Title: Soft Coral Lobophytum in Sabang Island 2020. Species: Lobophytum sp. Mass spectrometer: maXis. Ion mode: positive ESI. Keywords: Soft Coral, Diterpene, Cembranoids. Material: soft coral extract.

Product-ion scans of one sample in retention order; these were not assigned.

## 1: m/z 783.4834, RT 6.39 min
783.4836 (999)
781.4690 (852)
681.4125 (18)
469.2870 (29)
468.2757 (94)
467.2723 (425)
466.2628 (93)
465.2571 (280)
451.2772 (24)
393.1997 (33)
365.1986 (25)
353.1978 (30)
339.1823 (64)

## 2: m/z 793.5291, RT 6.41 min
707.4697 (253)
689.4583 (171)
465.2594 (497)
449.3002 (288)
434.2349 (158)
433.2315 (558)
415.2209 (250)
259.1545 (321)
217.1766 (150)
215.0879 (223)
184.0526 (607)
175.0536 (999)
153.1034 (210)
135.0905 (192)

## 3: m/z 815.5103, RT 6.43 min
815.5099 (999)
813.4972 (28)
797.5014 (12)
487.2919 (28)
486.2886 (138)
485.2848 (386)
483.2679 (14)
467.2738 (17)
416.2309 (10)
354.2036 (8)
353.2000 (42)

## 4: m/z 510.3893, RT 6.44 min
510.3886 (606)
508.3732 (22)
507.2672 (23)
240.0819 (23)
185.0557 (61)
184.0525 (799)
181.0047 (21)
166.0398 (36)
124.9723 (195)
105.0797 (55)
104.0762 (999)
86.0627 (95)

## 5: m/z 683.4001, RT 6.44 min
683.3933 (860)
368.1839 (23)
367.1803 (77)
355.2105 (37)
354.2034 (241)
353.2001 (999)
339.1856 (32)

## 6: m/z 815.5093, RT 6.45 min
815.5095 (999)
813.5009 (30)
797.4987 (21)
487.2927 (32)
486.2880 (166)
485.2842 (475)
483.2695 (12)
467.2714 (29)
354.2026 (12)
353.1992 (42)

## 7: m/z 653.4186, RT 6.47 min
632.4013 (28)
614.3953 (39)
586.3963 (21)
356.2195 (42)
355.2149 (246)
354.2030 (235)
353.1998 (999)
340.1907 (22)
339.1839 (78)
323.1864 (23)

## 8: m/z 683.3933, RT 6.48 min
683.3932 (999)
665.3824 (9)
655.3962 (7)
639.4018 (7)
383.2120 (6)
369.1866 (9)
368.1829 (68)
367.1798 (292)
355.2136 (14)
353.2001 (17)
340.1872 (22)
339.1839 (98)

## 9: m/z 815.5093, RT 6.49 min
813.4963 (91)
798.5026 (34)
797.5010 (68)
487.2915 (68)
486.2881 (361)
485.2835 (999)
483.2661 (30)
471.3268 (48)
468.2780 (33)
467.2713 (119)
416.2191 (34)
353.2002 (76)

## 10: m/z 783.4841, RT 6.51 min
783.4841 (999)
781.4678 (69)
765.4709 (7)
471.3260 (35)
469.2813 (24)
468.2770 (125)
467.2733 (357)
466.2609 (9)
465.2551 (27)
419.3180 (9)
339.1833 (27)
319.2150 (9)

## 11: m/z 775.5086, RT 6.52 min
740.4987 (171)
739.4951 (323)
721.4825 (82)
707.4697 (125)
517.2925 (107)
473.3322 (103)
472.3294 (464)
471.3256 (999)
468.3175 (68)
401.2068 (104)
184.0526 (80)
175.0538 (185)
153.1031 (116)
135.0904 (82)

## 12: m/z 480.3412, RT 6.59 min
480.3402 (102)
462.3309 (36)
417.1894 (49)
406.3022 (28)
327.3360 (41)
326.3302 (158)
310.3276 (22)
309.3240 (257)
308.3197 (999)
154.9865 (59)
98.9521 (39)
98.0651 (46)

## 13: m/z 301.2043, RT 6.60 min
301.2043 (999)
175.0917 (334)
171.0948 (426)
163.0884 (379)
159.0932 (408)
157.0770 (408)
145.0763 (511)
143.0591 (601)
133.0746 (300)
131.0587 (364)
121.0728 (356)
119.0565 (474)
107.0554 (393)
105.0396 (433)

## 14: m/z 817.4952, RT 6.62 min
815.5096 (999)
814.5055 (92)
487.2929 (65)
486.2884 (255)
485.2837 (641)
467.2400 (111)
466.2273 (59)
465.2234 (181)
449.2268 (71)
447.2130 (69)
217.1775 (86)
175.0531 (100)
135.0903 (123)
109.0708 (58)

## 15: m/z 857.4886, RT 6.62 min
855.5076 (232)
800.4761 (72)
799.4855 (241)
798.4772 (364)
797.4681 (567)
529.3031 (114)
528.3013 (436)
527.2961 (999)
525.2810 (85)
437.7192 (85)
437.2235 (71)
407.2104 (76)
398.2090 (73)
353.2010 (89)

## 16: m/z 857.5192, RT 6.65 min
857.5208 (999)
855.5078 (12)
799.4979 (6)
798.4983 (14)
797.5012 (20)
529.3042 (8)
528.2986 (32)
527.2969 (84)
525.2792 (8)
467.2721 (8)
428.3678 (5)
353.1983 (8)

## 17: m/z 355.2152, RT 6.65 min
355.2155 (999)
353.2007 (182)
353.1651 (21)
311.3372 (169)
310.3358 (774)
230.1259 (26)
181.0813 (22)
147.0937 (23)
145.0779 (37)
119.0563 (54)
93.0368 (21)
91.0210 (24)
86.0623 (20)
81.0355 (25)

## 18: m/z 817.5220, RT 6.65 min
817.5111 (191)
815.5051 (999)
814.4977 (131)
487.2964 (183)
486.2900 (414)
485.2838 (608)
433.2317 (115)
259.1544 (133)
241.1437 (112)
217.1777 (139)
176.0569 (111)
175.0534 (916)
147.0920 (121)
135.0902 (217)

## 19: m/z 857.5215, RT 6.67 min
857.5215 (999)
855.5095 (5)
799.5067 (5)
798.5041 (13)
797.4998 (27)
529.3021 (6)
528.2982 (27)
527.2963 (86)
467.2733 (9)
353.2004 (7)

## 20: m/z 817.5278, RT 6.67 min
815.4779 (823)
689.4602 (93)
486.2890 (128)
485.2835 (200)
449.3002 (108)
433.2328 (132)
431.2884 (117)
259.1538 (131)
217.1772 (133)
213.0730 (120)
189.0704 (89)
176.0573 (118)
175.0534 (999)
135.0904 (200)

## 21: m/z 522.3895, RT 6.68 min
522.3887 (999)
241.0862 (30)
240.0838 (328)
224.0872 (24)
185.0567 (54)
184.0524 (903)
181.0047 (268)
166.0404 (65)
124.9719 (322)
105.0796 (42)
104.0761 (720)
86.0624 (136)

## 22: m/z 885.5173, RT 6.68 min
885.5167 (999)
883.4960 (8)
868.5105 (11)
867.5119 (14)
826.4973 (36)
825.4942 (60)
807.4854 (19)
569.3127 (10)
529.3077 (27)
528.2988 (94)
527.2954 (294)
509.2832 (20)
467.2716 (14)
381.1973 (14)

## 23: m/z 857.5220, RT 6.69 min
857.5216 (999)
799.4965 (7)
798.5026 (19)
797.4990 (33)
529.3024 (10)
528.2988 (51)
527.2961 (154)
467.2733 (15)
437.2387 (6)
353.2010 (13)

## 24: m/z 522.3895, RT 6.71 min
522.3891 (999)
520.2554 (19)
519.2580 (36)
240.0839 (337)
224.0839 (30)
185.0551 (55)
184.0525 (867)
181.0053 (215)
166.0400 (69)
124.9718 (344)
105.0799 (65)
104.0763 (778)
86.0626 (144)
71.0362 (18)

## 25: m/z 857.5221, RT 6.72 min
857.5222 (999)
855.5051 (9)
798.5043 (13)
797.5012 (27)
529.3036 (16)
528.2998 (75)
527.2960 (231)
467.2737 (14)
353.2004 (20)

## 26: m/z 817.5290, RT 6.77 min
815.4919 (122)
689.4596 (85)
449.3002 (96)
433.2313 (104)
431.2895 (126)
259.1546 (149)
253.1069 (81)
217.1771 (113)
213.0726 (125)
176.0567 (123)
175.0535 (999)
149.1080 (78)
135.0904 (200)
133.0743 (84)

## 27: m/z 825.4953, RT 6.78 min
825.4949 (999)
823.4810 (74)
766.4774 (44)
765.4741 (82)
763.4584 (27)
527.2939 (30)
510.2910 (55)
509.2855 (223)
487.2988 (15)
486.2937 (67)
449.2611 (34)
339.1845 (23)
271.1555 (17)
184.0513 (26)

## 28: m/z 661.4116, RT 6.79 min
659.4288 (999)
658.4164 (767)
644.4059 (173)
643.4025 (271)
626.3956 (139)
625.3900 (287)
357.2234 (193)
356.2199 (271)
355.2114 (202)
344.3431 (294)
339.1815 (158)
184.0521 (224)
179.0840 (492)
151.0889 (175)

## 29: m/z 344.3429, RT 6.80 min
344.3412 (999)
282.2631 (147)
185.1100 (54)
169.0777 (86)
159.0917 (60)
133.0750 (72)
121.0728 (79)
109.0347 (65)
107.0545 (75)
105.0383 (68)
92.0398 (66)
85.0678 (75)
74.0242 (769)
71.0497 (63)

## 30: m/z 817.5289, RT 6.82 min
814.4980 (88)
689.4576 (89)
449.2998 (90)
433.2313 (123)
431.2889 (98)
259.1547 (141)
217.1767 (104)
213.0726 (122)
176.0570 (106)
175.0535 (999)
149.1080 (87)
147.0917 (99)
135.0904 (218)
121.0729 (91)

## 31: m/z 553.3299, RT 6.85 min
553.3300 (764)
223.1305 (467)
211.1305 (999)
209.1124 (533)
197.1127 (610)
196.1043 (568)
195.0966 (482)
183.0956 (490)
171.0942 (508)
169.0783 (646)
157.0772 (556)
145.0761 (463)
121.0729 (506)
119.0570 (577)

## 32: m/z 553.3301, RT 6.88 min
553.3314 (629)
235.1298 (437)
225.1478 (370)
223.1298 (479)
211.1286 (999)
209.1121 (513)
196.1044 (484)
195.0955 (360)
171.0936 (579)
169.0778 (436)
157.0783 (457)
143.0611 (534)
121.0732 (533)
107.0557 (360)

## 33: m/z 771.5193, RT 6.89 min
771.5205 (999)
769.5026 (95)
768.4944 (34)
487.2895 (31)
486.2868 (158)
485.2849 (525)
483.2715 (24)
469.2875 (13)
468.2820 (26)
467.2700 (24)
440.3068 (18)
185.0568 (13)
184.0527 (253)
175.0548 (12)

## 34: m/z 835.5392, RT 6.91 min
707.4720 (193)
689.4609 (184)
521.2870 (261)
465.2602 (432)
449.2989 (282)
433.2321 (505)
431.2863 (195)
415.2207 (299)
259.1558 (306)
217.1779 (353)
215.0887 (218)
175.0535 (999)
147.0923 (170)
135.0903 (427)

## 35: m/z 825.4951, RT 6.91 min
825.4946 (999)
823.4789 (111)
767.4792 (55)
766.4769 (250)
765.4717 (514)
763.4484 (31)
509.2832 (55)
486.2918 (49)
468.2795 (95)
467.2717 (261)
449.2625 (140)
440.3157 (30)
339.1836 (74)
184.0528 (101)

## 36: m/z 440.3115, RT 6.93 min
440.3118 (999)
425.2882 (27)
398.7234 (24)
377.3140 (44)
376.3105 (180)
360.3150 (55)
242.1092 (37)
236.1456 (17)
233.1029 (30)
203.0814 (31)
194.0777 (17)
166.0608 (17)
152.0436 (92)
84.9951 (18)

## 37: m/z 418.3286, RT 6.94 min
356.3343 (31)
355.3310 (213)
354.3276 (999)
337.3192 (101)
336.3162 (402)
108.0175 (112)
90.0039 (28)

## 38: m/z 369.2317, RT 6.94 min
369.2305 (999)
309.2028 (102)
253.1831 (104)
147.0929 (154)
145.0778 (93)
143.0616 (141)
135.0883 (88)
119.0574 (152)
109.0714 (167)
107.0570 (98)
105.0387 (130)
95.0132 (85)
93.0368 (109)
81.0344 (154)

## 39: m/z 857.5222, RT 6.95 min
857.5219 (999)
798.5011 (8)
797.4994 (15)
529.3028 (19)
528.3003 (84)
527.2961 (275)
467.2731 (19)
442.3132 (21)
441.3155 (86)
440.3118 (315)
376.3109 (10)
354.2021 (8)
353.2000 (38)

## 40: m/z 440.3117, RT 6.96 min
440.3117 (999)
425.2868 (20)
377.3138 (40)
376.3114 (188)
362.2960 (16)
361.3184 (14)
360.3156 (53)
236.1449 (12)
222.1293 (14)
194.0949 (13)
166.0606 (22)
152.0437 (84)
130.0020 (9)
124.0088 (14)

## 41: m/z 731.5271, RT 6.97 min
729.4344 (999)
440.3116 (113)
400.2138 (92)
399.2077 (301)
267.1984 (77)
215.0885 (110)
189.0713 (118)
184.0523 (141)
175.0541 (201)
161.1081 (113)
153.1031 (112)
147.0911 (94)
135.0899 (107)
133.0744 (96)

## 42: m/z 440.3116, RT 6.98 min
440.3119 (999)
425.2876 (26)
377.3127 (58)
376.3113 (213)
361.3215 (22)
360.3145 (68)
242.1098 (30)
233.1029 (37)
211.0772 (20)
203.0816 (20)
194.0947 (20)
166.0606 (30)
152.0446 (94)
124.0092 (24)

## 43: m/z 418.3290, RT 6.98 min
356.3346 (24)
355.3315 (194)
354.3275 (999)
337.3194 (106)
336.3169 (401)
108.0176 (125)
90.0038 (29)

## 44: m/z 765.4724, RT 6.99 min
765.4731 (999)
748.4669 (14)
747.4613 (33)
682.4210 (10)
681.4159 (31)
451.2676 (17)
450.2652 (89)
449.2611 (285)
431.2497 (10)
365.1997 (18)
340.1852 (16)
339.1836 (83)
301.2033 (11)
184.0519 (19)

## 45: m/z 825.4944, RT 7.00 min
825.4930 (950)
823.4795 (833)
769.5067 (62)
767.4777 (65)
766.4764 (281)
765.4733 (552)
543.2913 (55)
509.2795 (129)
508.2728 (327)
507.2689 (999)
467.2710 (136)
449.2610 (140)
447.2450 (56)
339.1835 (88)

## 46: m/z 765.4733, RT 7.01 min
765.4725 (999)
748.4641 (16)
747.4627 (34)
682.4167 (19)
681.4150 (42)
451.2688 (18)
450.2654 (125)
449.2617 (370)
431.2489 (13)
365.2011 (37)
340.1863 (25)
339.1834 (107)
301.2010 (15)
184.0529 (21)

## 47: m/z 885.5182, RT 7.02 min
885.5176 (999)
883.5063 (28)
868.5080 (45)
867.5026 (64)
826.4995 (21)
825.4952 (28)
807.4795 (25)
569.3096 (27)
529.3085 (30)
528.3003 (79)
527.2957 (197)
520.5109 (23)
510.2910 (34)
509.2832 (25)

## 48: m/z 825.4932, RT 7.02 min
825.4927 (739)
823.4777 (863)
767.4811 (113)
766.4751 (363)
765.4724 (612)
543.2914 (127)
509.2828 (106)
508.2737 (339)
507.2695 (999)
467.2722 (84)
449.2608 (107)
447.2444 (46)
410.3008 (59)
339.1853 (101)

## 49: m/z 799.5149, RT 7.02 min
797.6262 (48)
797.4976 (418)
796.6276 (67)
781.5059 (68)
722.4854 (45)
721.4797 (52)
517.2906 (60)
469.2832 (50)
468.2773 (145)
467.2716 (223)
217.1766 (43)
185.0567 (68)
184.0522 (999)
135.0904 (63)

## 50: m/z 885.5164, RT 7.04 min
885.5173 (999)
883.5002 (29)
869.5095 (20)
868.5059 (43)
867.5065 (64)
825.4957 (30)
807.4889 (20)
569.3065 (23)
529.3063 (26)
528.3017 (73)
527.2961 (245)
520.5034 (28)
510.2931 (38)
509.2833 (19)

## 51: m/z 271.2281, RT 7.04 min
215.1612 (460)
201.1434 (503)
173.1107 (550)
159.0939 (849)
147.0919 (765)
135.0902 (589)
133.0738 (792)
121.0724 (545)
119.0570 (814)
109.0699 (433)
107.0551 (999)
105.0389 (608)
95.0527 (487)
93.0367 (563)

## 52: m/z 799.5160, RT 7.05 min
797.6331 (42)
797.4987 (400)
796.6182 (47)
781.5062 (41)
722.4882 (52)
721.4835 (85)
689.4609 (57)
517.2946 (76)
468.2776 (115)
467.2733 (249)
185.0565 (59)
184.0524 (999)
135.0908 (59)
133.0739 (41)

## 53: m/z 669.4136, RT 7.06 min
669.4139 (999)
667.3965 (23)
652.4097 (20)
651.4027 (44)
625.4229 (16)
355.1797 (24)
354.2028 (101)
353.1996 (384)
352.1924 (9)
341.1950 (10)
340.1881 (58)
339.1835 (259)
337.1684 (9)
184.0533 (15)

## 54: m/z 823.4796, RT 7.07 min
823.4793 (999)
767.4819 (30)
766.4780 (121)
765.4734 (267)
763.4553 (17)
510.2896 (22)
509.2843 (82)
508.2737 (97)
507.2689 (262)
467.2755 (31)
449.2621 (41)
447.2465 (23)
339.1844 (40)
184.0529 (19)

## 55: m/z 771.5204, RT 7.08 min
771.5212 (999)
769.5016 (130)
768.4892 (105)
487.2932 (44)
486.2892 (208)
485.2841 (604)
483.2691 (47)
468.2771 (24)
467.2740 (35)
452.2777 (22)
451.2730 (37)
185.0554 (27)
184.0526 (477)
175.0540 (26)

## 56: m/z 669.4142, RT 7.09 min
669.4138 (999)
667.4008 (17)
652.4140 (10)
651.4044 (25)
625.4235 (28)
355.2091 (16)
355.1776 (12)
354.2039 (117)
353.1999 (433)
340.1884 (56)
339.1837 (218)

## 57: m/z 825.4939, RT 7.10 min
825.4939 (999)
823.4803 (935)
767.4790 (176)
766.4767 (557)
765.4728 (979)
510.2907 (44)
509.2852 (88)
508.2741 (104)
507.2681 (335)
467.2734 (78)
450.2652 (43)
449.2624 (174)
339.1832 (84)
184.0532 (38)

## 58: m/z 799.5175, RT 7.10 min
799.5057 (173)
797.6270 (50)
797.5007 (722)
796.6241 (63)
796.4828 (53)
721.4838 (60)
517.2928 (39)
469.2831 (74)
468.2773 (218)
467.2718 (509)
353.1980 (57)
319.2156 (63)
185.0558 (72)
184.0521 (999)

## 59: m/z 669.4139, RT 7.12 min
669.4141 (999)
667.3994 (18)
652.4058 (11)
651.4047 (22)
626.4271 (16)
625.4252 (26)
367.1857 (10)
355.2077 (18)
355.1825 (13)
354.2047 (79)
353.2001 (309)
352.1907 (13)
340.1882 (42)
339.1837 (176)

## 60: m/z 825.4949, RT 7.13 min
825.4922 (475)
823.4798 (999)
767.4803 (64)
766.4778 (266)
765.4722 (496)
763.4591 (26)
543.2941 (28)
513.3388 (44)
509.2805 (42)
508.2728 (108)
507.2695 (295)
450.2663 (29)
449.2614 (89)
339.1821 (74)

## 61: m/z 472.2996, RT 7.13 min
472.2993 (999)
470.4355 (30)
413.2810 (204)
412.2773 (724)
375.2425 (48)
369.3452 (38)
251.0294 (30)
159.0929 (42)
145.0253 (40)
103.0071 (77)
97.0696 (34)
96.9964 (66)
85.0678 (65)
68.9979 (80)

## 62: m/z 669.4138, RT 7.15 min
669.4139 (999)
667.3972 (34)
651.4056 (30)
625.4197 (19)
356.2122 (15)
355.2106 (39)
355.1814 (30)
354.2043 (154)
353.2005 (368)
352.1923 (20)
341.1931 (19)
340.1895 (39)
339.1841 (189)
338.1768 (22)

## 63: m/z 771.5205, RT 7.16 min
771.5197 (999)
769.5016 (24)
768.4910 (17)
513.3373 (19)
487.2914 (43)
486.2869 (210)
485.2841 (712)
467.2740 (15)
184.0522 (139)

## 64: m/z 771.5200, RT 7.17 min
771.5197 (999)
487.2901 (34)
486.2874 (187)
485.2840 (591)
467.2730 (12)
184.0525 (66)

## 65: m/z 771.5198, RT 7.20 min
771.5205 (999)
769.5056 (20)
487.2915 (51)
486.2878 (266)
485.2838 (858)
467.2724 (28)
184.0522 (94)

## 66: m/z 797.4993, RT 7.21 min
797.4990 (999)
795.4826 (78)
469.2808 (64)
468.2762 (300)
467.2725 (880)
466.2606 (18)
465.2563 (47)
354.2030 (21)
353.1998 (65)
319.2144 (22)
185.0550 (26)
184.0523 (403)

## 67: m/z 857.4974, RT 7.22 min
857.5051 (999)
855.5062 (247)
839.5110 (32)
798.4700 (44)
797.4777 (83)
529.3051 (95)
528.3013 (306)
527.2958 (462)
526.2801 (33)
525.2803 (98)
513.3353 (26)
509.2846 (33)
467.2721 (53)
353.2005 (36)

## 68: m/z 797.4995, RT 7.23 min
797.4996 (999)
795.4829 (107)
469.2820 (51)
468.2781 (173)
467.2731 (433)
466.2616 (26)
465.2570 (60)
449.2630 (18)
354.2021 (14)
353.1994 (54)
319.2115 (14)
185.0555 (29)
184.0523 (650)

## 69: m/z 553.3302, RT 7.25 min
553.3309 (675)
319.1948 (480)
211.1299 (999)
209.1125 (351)
197.1122 (380)
196.1050 (482)
183.0956 (372)
181.0794 (339)
171.0941 (434)
169.0786 (392)
157.0770 (489)
145.0752 (346)
133.0750 (548)
121.0727 (417)

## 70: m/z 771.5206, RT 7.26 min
771.5198 (868)
769.5034 (61)
754.5125 (20)
753.5062 (36)
487.2916 (74)
486.2880 (361)
485.2841 (999)
483.2667 (23)
468.2781 (25)
467.2742 (92)
185.0550 (20)
184.0523 (349)
175.0530 (41)

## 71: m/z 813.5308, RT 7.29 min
813.5298 (999)
811.5144 (128)
810.4917 (20)
754.5126 (23)
753.5079 (52)
751.4885 (9)
529.3015 (22)
528.2993 (111)
527.2964 (368)
485.2853 (12)
468.2781 (21)
467.2719 (43)
184.0523 (14)
175.0540 (9)

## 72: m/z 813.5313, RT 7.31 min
813.5310 (999)
811.5137 (98)
810.4921 (10)
754.5125 (24)
753.5055 (45)
529.3020 (23)
528.2990 (122)
527.2958 (375)
468.2783 (17)
467.2742 (40)
184.0527 (23)

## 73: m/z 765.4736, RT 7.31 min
765.4736 (999)
748.4641 (59)
747.4645 (113)
682.4180 (26)
681.4117 (55)
485.2842 (62)
483.2667 (39)
451.2733 (28)
450.2666 (132)
449.2617 (387)
431.2505 (29)
365.1995 (31)
339.1854 (70)
184.0521 (290)

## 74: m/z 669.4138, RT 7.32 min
669.4136 (999)
667.3977 (23)
652.4086 (16)
651.4055 (32)
625.4254 (13)
355.2125 (32)
354.2048 (130)
353.1996 (462)
352.1914 (56)
341.1963 (19)
340.1891 (70)
339.1834 (219)
338.1768 (14)
205.0638 (11)

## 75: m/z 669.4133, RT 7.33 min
669.4131 (999)
667.3945 (13)
652.4005 (13)
651.4048 (29)
625.4192 (11)
355.2136 (27)
354.2029 (111)
353.1997 (442)
352.1913 (50)
341.1957 (18)
340.1875 (68)
339.1832 (261)

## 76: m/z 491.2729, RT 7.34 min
489.3062 (37)
472.4118 (32)
433.2595 (66)
432.2520 (447)
431.2500 (999)
338.1682 (33)
283.1924 (46)
201.0741 (40)
184.0482 (29)
165.0679 (38)
161.1101 (33)
137.0332 (101)
131.0548 (32)
119.0582 (37)

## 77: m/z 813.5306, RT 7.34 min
813.5312 (999)
811.5134 (107)
810.4935 (23)
754.5153 (27)
753.5079 (47)
529.3053 (19)
528.2993 (116)
527.2964 (360)
485.2850 (8)
468.2790 (15)
467.2727 (48)
353.1987 (8)
184.0524 (45)

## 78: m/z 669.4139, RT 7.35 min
669.4137 (999)
667.3972 (22)
652.4051 (14)
651.4019 (26)
626.4248 (9)
625.4247 (19)
355.2135 (20)
354.2040 (99)
353.1999 (356)
352.1927 (15)
341.1982 (32)
340.1884 (47)
339.1837 (173)

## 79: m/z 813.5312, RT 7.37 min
813.5306 (999)
811.5110 (71)
810.4911 (33)
754.5096 (24)
753.5116 (41)
529.3043 (20)
528.2986 (112)
527.2957 (405)
499.3574 (45)
468.2776 (18)
467.2731 (37)
184.0521 (31)

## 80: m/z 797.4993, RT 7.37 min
797.4987 (999)
795.4836 (105)
499.3582 (18)
469.2786 (24)
468.2762 (162)
467.2729 (489)
466.2616 (33)
465.2567 (101)
354.2042 (20)
353.1993 (75)
319.2154 (16)
185.0557 (20)
184.0522 (334)

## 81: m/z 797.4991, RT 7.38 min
797.4998 (999)
795.4819 (41)
469.2796 (30)
468.2765 (177)
467.2729 (577)
466.2605 (12)
465.2574 (37)
354.2034 (24)
353.2006 (103)
319.2138 (16)
184.0524 (163)

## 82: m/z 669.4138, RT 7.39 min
669.4139 (999)
667.3990 (27)
652.4048 (15)
651.4023 (36)
625.4207 (11)
355.2088 (17)
354.2039 (111)
353.1999 (399)
341.1973 (8)
340.1887 (39)
339.1837 (167)
338.1755 (9)

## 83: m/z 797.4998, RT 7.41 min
797.4993 (999)
795.4826 (18)
499.3574 (14)
469.2794 (36)
468.2767 (213)
467.2732 (676)
465.2568 (20)
354.2034 (29)
353.2001 (113)
184.0522 (128)

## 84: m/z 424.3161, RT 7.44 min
424.3160 (999)
409.2914 (23)
361.3189 (29)
360.3151 (132)
346.2975 (14)
290.2326 (8)
276.2157 (9)
248.1847 (12)
220.1497 (20)
206.1328 (17)
178.0982 (18)
150.0644 (49)
136.0468 (64)
109.0200 (12)

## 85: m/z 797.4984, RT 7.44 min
797.4982 (999)
795.4839 (345)
469.2795 (20)
468.2765 (140)
467.2731 (451)
466.2609 (77)
465.2567 (235)
424.3157 (40)
410.3002 (26)
354.2019 (24)
353.1993 (82)
185.0567 (60)
184.0524 (864)

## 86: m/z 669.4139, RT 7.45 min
669.4134 (999)
667.3993 (80)
651.3993 (32)
625.4238 (33)
424.3150 (45)
355.2131 (68)
354.2040 (153)
353.2000 (415)
352.1922 (18)
351.1845 (22)
340.1857 (45)
339.1838 (219)
338.1740 (22)
184.0531 (25)

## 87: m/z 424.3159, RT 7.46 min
424.3162 (999)
422.3010 (32)
409.2917 (32)
361.3184 (34)
360.3149 (157)
346.2990 (16)
290.2327 (12)
248.1823 (14)
220.1489 (40)
206.1322 (23)
178.0980 (25)
150.0645 (56)
137.0520 (12)
136.0464 (81)

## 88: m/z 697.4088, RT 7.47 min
697.4088 (999)
369.1858 (27)
368.1832 (178)
367.1798 (777)
355.2059 (21)
354.2035 (153)
353.1998 (625)

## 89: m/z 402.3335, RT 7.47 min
340.3393 (28)
339.3360 (193)
338.3323 (999)
108.0176 (106)

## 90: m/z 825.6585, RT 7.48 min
823.4775 (63)
766.4845 (24)
765.4748 (50)
697.4089 (35)
543.2925 (25)
508.2754 (24)
507.2692 (26)
426.3163 (65)
425.3197 (274)
424.3168 (999)
423.3047 (39)
422.3000 (129)
360.3156 (29)
184.0522 (52)

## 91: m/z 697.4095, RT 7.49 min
697.4089 (999)
369.1870 (27)
368.1835 (205)
367.1800 (893)
355.2055 (19)
354.2032 (162)
353.2000 (689)
